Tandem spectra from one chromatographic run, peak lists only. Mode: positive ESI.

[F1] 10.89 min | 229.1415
High (25-100%) | 229.1426
Mid (5-25%) | 80.9475, 128.0696, 148.0809, 167.0568, 177.9513, 188.9070
Low (0-5%) | 119.9747

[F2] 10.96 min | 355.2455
High (25-100%) | 355.2448
Mid (5-25%) | 80.9399, 181.1109, 242.8560, 249.0566, 264.2704, 285.0969, 315.7466, 344.2893, 353.2354

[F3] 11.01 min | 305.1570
High (25-100%) | 91.0515, 305.1574
Mid (5-25%) | 80.9472, 107.9678, 155.0000, 163.9082, 185.8846, 217.8883, 231.1329, 303.1378

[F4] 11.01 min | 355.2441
High (25-100%) | 355.2452
Mid (5-25%) | 177.0101, 184.8848, 218.9137, 226.9622, 286.8177, 331.9200, 335.8596, 341.2534, 353.2392

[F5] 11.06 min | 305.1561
High (25-100%) | 305.1544
Mid (5-25%) | 80.9461, 138.9027, 212.2405, 219.8447, 221.0741, 250.9006, 263.8404, 281.8525, 303.1415

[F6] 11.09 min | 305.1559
High (25-100%) | 303.1451, 305.1562
Mid (5-25%) | 80.9469, 89.0585, 106.9562, 134.0979, 184.8917, 212.2360, 261.8373, 280.8354

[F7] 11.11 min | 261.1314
High (25-100%) | 261.1306
Mid (5-25%) | 103.9321, 177.0045, 184.0458, 184.8839, 227.0686, 246.9122, 259.2904

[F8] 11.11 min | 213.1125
High (25-100%) | 213.1138
Mid (5-25%) | 195.1216, 197.1097

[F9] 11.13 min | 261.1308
High (25-100%) | 261.1319
Mid (5-25%) | 80.9506, 193.9998, 230.8884, 233.9027, 235.9685, 238.0002

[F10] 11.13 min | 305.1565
High (25-100%) | 212.2415, 305.1520
Mid (5-25%) | 100.0488, 113.0630, 138.9039, 162.9011, 164.9052, 186.0709, 224.0017, 285.2312

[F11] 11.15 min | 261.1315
High (25-100%) | 261.1333
Mid (5-25%) | 161.0997, 173.0701, 178.0987, 238.0026, 256.8952
Low (0-5%) | 80.9483, 162.1123

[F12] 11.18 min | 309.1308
High (25-100%) | 309.1292
Mid (5-25%) | 80.9479, 123.0497, 128.0357, 132.0435, 206.8937, 233.0467, 238.9127, 242.8346, 292.1006

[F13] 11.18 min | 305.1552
High (25-100%) | 140.0419, 162.1283, 186.0233, 211.1211, 212.2349, 238.0799, 249.1047, 287.1914, 296.9194, 303.1413

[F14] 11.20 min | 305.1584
High (25-100%) | 82.9431, 162.9086, 212.2386, 303.1354, 305.1575
Mid (5-25%) | 118.9967, 163.0973, 197.0917, 215.0801, 260.1508

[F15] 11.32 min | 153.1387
High (25-100%) | 153.1381
Mid (5-25%) | 99.0796

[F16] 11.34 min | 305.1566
High (25-100%) | 91.0548, 305.1574
Mid (5-25%) | 80.9482, 133.1035, 187.1474, 190.9027, 246.1296, 262.8317, 267.0620, 303.1489

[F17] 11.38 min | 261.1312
High (25-100%) | 261.1299
Low (0-5%) | 192.0526, 196.0036, 199.8080, 201.1003, 203.0509, 207.0021, 237.9968, 255.9050

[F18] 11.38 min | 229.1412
High (25-100%) | 229.1406
Mid (5-25%) | 148.0836, 181.9491, 186.9822, 212.1270
Low (0-5%) | 107.9662, 118.9654, 156.9820, 163.9620, 187.9455

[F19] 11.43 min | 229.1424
High (25-100%) | 229.1416
Mid (5-25%) | 107.0621, 141.0740, 184.8804, 186.9838, 211.1240, 227.1228
Low (0-5%) | 90.9744, 137.9867, 184.8579

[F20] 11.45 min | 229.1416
High (25-100%) | 229.1389
Mid (5-25%) | 102.9522, 186.9893, 206.9863
Low (0-5%) | 171.1030, 184.8872, 188.9075

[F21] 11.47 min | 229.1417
High (25-100%) | 229.1411
Mid (5-25%) | 80.9498, 108.0443, 142.9724, 144.0563, 144.0777, 181.9771, 182.8925, 184.0260, 214.0910

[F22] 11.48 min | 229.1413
High (25-100%) | 229.1400
Mid (5-25%) | 108.0178, 144.9924, 147.0891, 148.0890, 163.9557, 164.9668, 184.8894, 189.1173, 213.1208

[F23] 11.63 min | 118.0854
High (25-100%) | 116.9726, 118.0856
Low (0-5%) | 117.0691

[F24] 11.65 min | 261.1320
High (25-100%) | 261.1307
Mid (5-25%) | 121.0676, 139.0228, 188.0920, 194.0071, 206.1195, 227.0530, 228.0708, 238.0055, 257.2247

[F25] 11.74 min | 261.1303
High (25-100%) | 261.1313
Mid (5-25%) | 80.9485, 182.9004, 187.1493, 194.0164, 211.8777, 215.8890, 242.0362
Low (0-5%) | 90.9792, 203.0873

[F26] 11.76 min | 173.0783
High (25-100%) | 173.0779
Mid (5-25%) | 130.0681
Low (0-5%) | 122.9409, 133.9317, 155.0603

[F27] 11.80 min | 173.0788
High (25-100%) | 173.0794
Mid (5-25%) | 130.0613
Low (0-5%) | 101.0700, 110.1045, 131.0540, 147.0919

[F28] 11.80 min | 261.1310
High (25-100%) | 261.1297
Mid (5-25%) | 111.0455, 146.0160, 152.9829, 163.0014, 189.0938, 199.1478, 228.8957, 256.2744, 259.1068

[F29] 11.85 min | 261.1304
High (25-100%) | 261.1324
Mid (5-25%) | 136.0907, 191.9119, 212.2489
Low (0-5%) | 160.0374, 186.0605, 213.0246, 220.1676, 220.8450, 221.1484

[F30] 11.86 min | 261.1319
High (25-100%) | 261.1321
Mid (5-25%) | 200.8551, 216.1435, 242.1298
Low (0-5%) | 227.0611

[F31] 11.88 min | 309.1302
High (25-100%) | 309.1323
Mid (5-25%) | 80.9460, 82.9436, 89.0631, 137.0070, 141.9546, 168.0336, 168.0628, 249.9075, 262.8689

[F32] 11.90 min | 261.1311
High (25-100%) | 261.1311
Mid (5-25%) | 90.9784, 98.0032
Low (0-5%) | 178.0044, 179.0953, 218.1506, 227.0392, 228.8993, 238.0079, 258.8252

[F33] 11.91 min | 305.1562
High (25-100%) | 80.9471, 305.1563
Mid (5-25%) | 129.0686, 138.9091, 188.1120, 212.2352, 213.2402, 217.0893, 242.8521, 303.1342

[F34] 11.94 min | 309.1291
High (25-100%) | 82.9456, 309.1297
Mid (5-25%) | 80.9454, 136.0377, 172.9836, 181.9888, 184.8833, 267.1295, 274.0908, 307.1946

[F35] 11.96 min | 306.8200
High (25-100%) | 305.1565
Mid (5-25%) | 80.9492, 92.0608, 98.9206, 132.9871, 151.0082, 162.1013, 185.8841, 223.8803, 305.3023

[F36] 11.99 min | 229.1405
High (25-100%) | 229.1436
Mid (5-25%) | 118.9659, 142.9986, 163.9668, 188.9827, 211.1243
Low (0-5%) | 146.0955, 167.0693, 184.8859, 213.1098

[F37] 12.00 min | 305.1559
High (25-100%) | 305.1591
Mid (5-25%) | 91.0534, 101.0686, 113.0614, 138.9048, 212.2398, 226.8978, 237.1127, 258.8747, 303.1425

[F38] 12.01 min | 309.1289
High (25-100%) | 309.1298
Mid (5-25%) | 80.9476, 82.9449, 90.9619, 138.8944, 200.0838, 201.0966, 274.0942, 279.1684, 293.1027

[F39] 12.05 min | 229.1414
High (25-100%) | 229.1435
Mid (5-25%) | 145.9559, 186.9850, 211.1279
Low (0-5%) | 108.0450, 118.9662, 160.9889, 181.9646, 189.1146, 200.9673

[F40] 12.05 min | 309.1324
High (25-100%) | 309.1340
Mid (5-25%) | 129.9931, 138.9084, 139.0871, 142.8905, 196.0524, 235.1295, 239.1184, 242.8458, 244.1857

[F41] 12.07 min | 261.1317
High (25-100%) | 90.9785, 261.1286
Mid (5-25%) | 135.0014, 165.0801, 220.8481
Low (0-5%) | 174.0643, 174.8762, 244.1478

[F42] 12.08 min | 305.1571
High (25-100%) | 305.1600
Mid (5-25%) | 91.0558, 123.0519, 189.0136, 212.2448, 303.1351, 303.1663
Low (0-5%) | 138.9124, 168.0394, 238.9104

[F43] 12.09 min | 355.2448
High (25-100%) | 355.2432
Mid (5-25%) | 158.9640, 178.0497, 184.8845, 216.9253, 222.0487, 230.1413, 273.1845, 296.9077, 313.8784

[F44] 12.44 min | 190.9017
High (25-100%) | 155.9758, 173.0837, 173.1142

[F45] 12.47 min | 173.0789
High (25-100%) | 173.0785
Mid (5-25%) | 130.0607
Low (0-5%) | 113.0337, 158.0746

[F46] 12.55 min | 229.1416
High (25-100%) | 229.1407
Mid (5-25%) | 119.9761, 153.1402, 162.9889, 163.9645, 181.9735, 186.9831, 189.0933, 189.1156, 190.8985

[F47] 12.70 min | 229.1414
High (25-100%) | 229.1407
Mid (5-25%) | 90.9784, 119.9764, 120.9765, 149.0801, 181.9694, 184.9622, 187.9871, 189.1130, 208.9006

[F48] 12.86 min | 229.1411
High (25-100%) | 229.1423
Mid (5-25%) | 163.9645, 189.1149
Low (0-5%) | 90.9788, 119.9727, 186.9442, 204.9721, 206.9142, 211.1275, 214.1475

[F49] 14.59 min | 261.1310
High (25-100%) | 261.1320
Mid (5-25%) | 90.9751, 239.8732, 244.1122
Low (0-5%) | 80.9470, 83.0578, 170.9914, 177.0784, 191.9013, 242.0677

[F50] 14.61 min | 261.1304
High (25-100%) | 261.1315
Mid (5-25%) | 91.9801, 123.0235, 125.0289, 165.0834
Low (0-5%) | 90.9723, 136.0912, 201.1086, 259.0938

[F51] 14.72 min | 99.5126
High (25-100%) | 88.0048, 97.0094
Mid (5-25%) | 89.0022, 96.0091, 98.0063
Low (0-5%) | 74.9371, 78.9980, 82.0647, 84.9938

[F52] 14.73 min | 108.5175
High (25-100%) | 98.0132
Mid (5-25%) | 78.9903, 90.8801, 97.0037, 97.9405, 99.1163

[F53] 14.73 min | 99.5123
High (25-100%) | 88.0051, 97.0100
Mid (5-25%) | 96.0086, 98.0060
Low (0-5%) | 74.9372, 83.9966, 92.9467, 95.1296, 96.9871, 97.1135

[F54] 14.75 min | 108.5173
High (25-100%) | 97.0092, 98.0142, 106.0170
Mid (5-25%) | 78.9986, 89.0074, 94.0127, 96.0082, 97.9543, 97.9685

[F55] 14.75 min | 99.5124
High (25-100%) | 88.0042, 97.0097
Mid (5-25%) | 87.0068, 89.0043, 96.0112, 98.0068
Low (0-5%) | 74.9357, 76.9323, 79.9977, 97.1153

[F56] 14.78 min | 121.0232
High (25-100%) | 97.0097, 98.9393, 99.9956, 101.9626, 109.0126, 111.9668, 113.9647, 114.9814, 115.9702, 118.9654

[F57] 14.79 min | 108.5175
High (25-100%) | 86.0063, 87.0053, 95.0113, 96.0087, 97.0078, 98.0148
Mid (5-25%) | 88.0033, 89.0003, 106.0153, 107.0010

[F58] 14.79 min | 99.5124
High (25-100%) | 87.0040, 88.0044, 96.0096, 97.0092
Mid (5-25%) | 78.9990, 98.0070
Low (0-5%) | 74.9360, 77.9989, 89.0013, 90.9483

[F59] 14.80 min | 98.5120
High (25-100%) | 87.0041, 96.0086, 97.0095
Mid (5-25%) | 77.9979, 88.0041, 90.9480
Low (0-5%) | 86.0067, 86.9834, 92.9457, 95.0207

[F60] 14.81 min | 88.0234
High (25-100%) | 77.9989, 79.0214, 81.9358, 85.9832, 86.0080, 86.0246

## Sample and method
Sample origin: Mus musculus
Mass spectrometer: Bruker impact HD (Q-TOF)
Sample: time: embryonic day 15.5
Project: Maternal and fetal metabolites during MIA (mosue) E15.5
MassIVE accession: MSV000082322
